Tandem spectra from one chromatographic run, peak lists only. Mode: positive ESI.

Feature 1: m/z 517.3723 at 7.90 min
strong (>30%): 517.373
medium (5-30%): 104.107 184.072

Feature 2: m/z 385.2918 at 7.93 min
strong (>30%): 385.291
medium (5-30%): 324.326
weak (<5%): 297.274

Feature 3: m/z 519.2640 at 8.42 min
strong (>30%): 519.259
medium (5-30%): 104.110 184.071 251.045 307.112 308.113 363.177 517.380
weak (<5%): 445.239

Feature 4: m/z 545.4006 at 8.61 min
strong (>30%): 545.402
weak (<5%): 123.043

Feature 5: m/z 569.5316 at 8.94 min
strong (>30%): 569.530
medium (5-30%): 131.088 181.084 183.066 193.081 311.296 317.253 551.523 566.616 567.626

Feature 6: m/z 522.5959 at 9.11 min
strong (>30%): 522.597
medium (5-30%): 184.071 520.341

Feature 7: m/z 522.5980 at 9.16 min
strong (>30%): 522.598
medium (5-30%): 184.073

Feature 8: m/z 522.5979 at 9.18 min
strong (>30%): 522.599
medium (5-30%): 104.106 184.074 520.339
weak (<5%): 181.079 237.108 520.423

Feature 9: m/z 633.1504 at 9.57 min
strong (>30%): 633.150
medium (5-30%): 223.062 357.068
weak (<5%): 73.046 184.889 197.081 207.033 224.065 225.059 227.040 242.842 268.996 281.050 282.052 283.049 285.009 286.013 287.006 299.063 300.068 301.060 343.020 355.066 356.070 358.065 359.037 360.026 373.095 431.090 631.405 631.455

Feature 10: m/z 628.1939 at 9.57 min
strong (>30%): 223.063 285.009 299.061 355.070 356.071
medium (5-30%): 149.045 207.033 224.066 225.045 227.040 266.999 267.997 281.053 297.083 300.062 341.017 357.068 359.028 360.024 371.102 373.090 429.087 445.119 625.035
weak (<5%): 73.048 121.012 123.081 150.047 226.043 269.003 282.048 286.010 301.062 358.062 372.106 431.090

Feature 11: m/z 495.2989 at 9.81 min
strong (>30%): 495.300
medium (5-30%): 184.074 493.255
weak (<5%): 123.042 163.074 221.112 223.091 419.319

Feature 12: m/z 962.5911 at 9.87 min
strong (>30%): 962.589
medium (5-30%): 681.344 683.360
weak (<5%): 405.139 682.355 684.362 799.531

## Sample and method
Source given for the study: food metagenome
MS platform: maXis
Preparation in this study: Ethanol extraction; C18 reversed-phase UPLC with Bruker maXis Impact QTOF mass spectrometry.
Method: C18 RP-UPLC, Bruker maXis Impact QTOF
Material: food
Extract: ethanol
Title: ONR - Human Diet - QTOF
